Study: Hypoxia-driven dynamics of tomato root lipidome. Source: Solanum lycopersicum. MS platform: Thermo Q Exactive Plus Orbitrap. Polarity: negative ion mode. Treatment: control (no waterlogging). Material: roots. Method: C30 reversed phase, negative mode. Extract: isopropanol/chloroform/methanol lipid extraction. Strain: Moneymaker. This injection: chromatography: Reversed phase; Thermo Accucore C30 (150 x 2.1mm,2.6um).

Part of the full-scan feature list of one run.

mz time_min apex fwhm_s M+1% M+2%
191.000 36.94 5.4e4 206 - -
112.992 36.97 5.7e4 49 - -
132.922 37.00 4.1e5 29 - -
112.980 37.00 3.4e5 28 - -
158.892 37.00 1.1e5 15 - -
112.946 37.02 2.9e5 11 - -
112.972 37.05 6.2e4 21 - -
112.980 37.29 3.5e5 44 - -
112.945 37.46 3.2e5 26 - -
102.955 37.48 9.3e4 362 - -
112.997 37.48 8.4e4 32 - -
100.945 37.48 7.6e4 397 - -
113.022 37.51 3.1e5 8 - -
211.846 37.54 5.6e4 6 - -
553.205 37.59 1.3e5 287 - -
474.186 37.59 6.4e4 102 - -
158.892 37.62 1.0e5 19 - -
137.034 37.62 6.8e4 391 - -
113.023 37.67 3.9e5 16 - -
473.183 37.67 1.9e5 359 - -
112.980 37.70 3.4e5 24 - -
163.003 37.73 6.1e4 130 - -
112.998 37.78 9.0e4 28 - -
112.972 37.78 6.3e4 24 - -
158.892 37.84 1.2e5 34 - -
132.922 37.94 4.2e5 44 - -
113.024 38.05 2.8e5 6 - -
112.987 38.08 5.5e5 23 - -
112.989 38.08 3.8e5 6 - -
112.991 38.08 9.8e4 16 - -
675.144 38.08 5.5e4 188 - -
113.023 38.13 4.0e5 19 - -
129.975 38.13 6.5e4 154 - -
112.973 38.16 7.3e4 19 - -
138.018 38.21 4.1e5 63 - -
112.981 38.24 3.5e5 37 - -
112.946 38.30 1.3e5 21 - -
112.998 38.30 6.6e4 18 - -
229.937 38.32 7.3e4 37 - -
320.060 38.32 7.1e4 8 - -
537.162 38.32 5.6e4 188 - -
112.981 38.35 5.4e5 10 - -
112.946 38.35 3.5e5 49 - -
249.978 38.35 2.8e5 472 - -
114.988 38.35 2.4e5 472 - -
187.941 38.35 1.5e5 10 - -
225.061 38.35 1.4e5 793 - -
224.999 38.35 5.5e4 151 - -
238.932 38.38 4.7e5 26 - -
204.940 38.38 4.1e5 300 - -
232.930 38.38 3.4e5 44 - -
202.939 38.38 2.9e5 250 - -
198.941 38.38 2.7e5 284 - -
201.940 38.38 2.5e5 363 - -
200.939 38.38 2.1e5 65 - -
203.940 38.38 1.7e5 201 - -
206.942 38.38 1.4e5 386 - -
583.137 38.38 1.0e5 6 - -
306.919 38.38 9.0e4 10 - -
112.997 38.38 8.5e4 19 - -
303.914 38.38 6.7e4 6 - -
264.935 38.40 3.2e5 8 - -
133.922 38.40 2.8e5 5 - -
452.923 38.40 2.8e5 5 - -
235.931 38.40 2.8e5 60 - -
332.922 38.40 2.5e5 5 - -
127.036 38.40 1.6e5 8 - -
400.910 38.40 1.5e5 6 - -
520.910 38.40 1.3e5 6 - -
196.946 38.40 1.2e5 6 - -
157.011 38.40 8.3e4 10 - -
130.956 38.40 7.1e4 11 - -
134.893 38.43 3.1e5 8 - -
195.991 38.43 2.8e5 6 - -
260.916 38.43 2.7e5 10 - -
157.900 38.43 1.8e5 10 - -
329.902 38.43 1.2e5 8 - -
115.915 38.43 9.8e4 5 - -
397.889 38.43 9.7e4 6 - -
262.912 38.43 9.4e4 13 - -
396.891 38.43 6.2e4 6 - -
164.947 38.43 6.0e4 11 - -
295.006 38.43 6.0e4 21 - -
130.928 38.46 4.3e5 6 - -
261.914 38.46 2.9e5 13 - -
280.898 38.46 1.7e5 6 - -
328.810 38.46 1.2e5 8 - -
115.914 38.46 1.2e5 21 - -
615.075 38.46 5.5e4 8 - -
160.892 38.48 5.4e5 18 - -
186.887 38.48 4.5e5 11 - -
159.893 38.48 4.3e5 19 - -
156.894 38.48 4.2e5 21 - -
164.895 38.48 3.3e5 13 - -
161.893 38.48 2.6e5 21 - -
158.892 38.48 2.5e5 21 - -
176.912 38.48 1.9e5 14 - -
312.836 38.48 1.8e5 8 28 -
116.886 38.48 1.5e5 33 - -
160.990 38.48 1.4e5 24 - -
143.898 38.48 9.3e4 13 - -
222.030 38.48 9.2e4 16 - -
212.849 38.48 8.5e4 13 - -
178.888 38.48 8.4e4 21 - -
159.884 38.48 8.3e4 13 - -
163.886 38.48 8.3e4 14 - -
158.885 38.48 6.7e4 22 - -
145.898 38.48 6.3e4 14 - -
140.899 38.48 6.3e4 21 - -
176.887 38.48 5.9e4 22 - -
147.065 38.48 5.5e4 381 - -
334.855 38.51 5.6e5 13 - -
333.856 38.51 5.1e5 16 - -
131.914 38.51 5.0e5 54 - -
330.857 38.51 4.8e5 13 10 64
189.888 38.51 3.9e5 11 - -
335.856 38.51 3.8e5 13 - -
228.905 38.51 3.6e5 35 - -
192.890 38.51 3.2e5 14 - -
242.906 38.51 3.1e5 37 - -
144.066 38.51 2.7e5 14 - -
236.083 38.51 2.7e5 22 14 -
118.935 38.51 2.5e5 37 - -
101.923 38.51 2.3e5 59 - -
115.961 38.51 1.9e5 8 - -
246.824 38.51 1.7e5 14 - -
146.897 38.51 1.4e5 11 - -
244.823 38.51 1.3e5 11 - -
144.897 38.51 1.3e5 10 - -
161.885 38.51 1.2e5 11 - -
144.980 38.51 1.0e5 10 - -
237.080 38.51 9.9e4 13 - -
240.825 38.51 9.4e4 13 - -
115.941 38.51 9.3e4 16 - -
210.848 38.51 8.1e4 14 - -
175.888 38.51 7.8e4 13 - -
159.982 38.51 7.1e4 19 - -
155.886 38.51 7.1e4 11 - -
192.882 38.51 5.5e4 30 - -
209.849 38.51 5.5e4 16 - -
274.896 38.54 4.6e5 41 - -
235.085 38.54 2.5e5 16 - -
193.038 38.54 1.6e5 29 - -
144.916 38.54 1.4e5 24 - -
275.896 38.54 1.2e5 29 - -
116.923 38.54 1.2e5 48 - -
193.931 38.54 1.1e5 8 - -
161.918 38.54 9.8e4 45 - -
243.906 38.54 8.2e4 29 - -
206.850 38.54 5.5e4 14 - -
101.940 38.56 1.4e5 33 - -
243.824 38.56 1.3e5 10 - -
390.871 38.56 1.1e5 16 - -
194.883 38.56 8.2e4 22 - -
119.933 38.56 7.8e4 13 - -
195.033 38.56 6.1e4 38 - -
115.915 38.59 2.3e5 37 - -
193.027 38.59 7.0e4 22 - -
115.959 38.62 2.2e5 29 - -
116.968 38.62 1.4e5 32 - -
132.971 38.62 6.4e4 100 - -
130.928 38.64 5.2e5 11 - -
196.885 38.64 6.1e4 33 - -
115.916 38.72 1.9e5 16 - -
193.931 38.72 1.1e5 22 - -
116.933 38.72 5.6e4 48 - -
362.876 38.75 1.4e5 56 - -
159.039 38.75 8.2e4 62 - -
132.927 38.75 7.7e4 41 - -
260.905 38.75 7.5e4 49 - -
203.936 38.75 7.5e4 41 - -
100.929 38.75 5.8e4 73 - -
300.784 38.78 1.3e5 52 - -
299.776 38.78 8.9e4 65 - -
199.883 38.78 7.6e4 30 - -
130.928 38.80 5.5e5 22 - -
228.853 38.80 2.9e5 60 - -
115.878 38.80 2.2e5 27 12 -
116.924 38.80 1.9e5 97 - -
418.876 38.80 1.5e5 57 - -
144.865 38.80 1.2e5 51 - -
307.904 38.80 9.1e4 46 - -
363.944 38.80 7.6e4 103 - -
158.967 38.80 7.2e4 16 - -
158.909 38.80 6.7e4 41 - -
272.901 38.80 6.5e4 27 - -
117.924 38.83 2.8e5 29 - -
242.854 38.83 8.4e4 18 - -
115.925 38.83 8.2e4 108 - -
260.844 38.83 7.3e4 33 - -
359.827 38.83 6.6e4 19 - -
132.917 38.83 5.9e4 24 - -
256.906 38.85 4.8e5 65 - -
260.899 38.85 2.7e5 59 - -
202.857 38.85 1.8e5 67 - -
218.852 38.85 1.7e5 71 - -
257.857 38.85 8.7e4 32 - -
229.854 38.85 7.4e4 46 - -
351.907 38.85 7.0e4 46 - -
417.876 38.88 3.8e5 59 - -
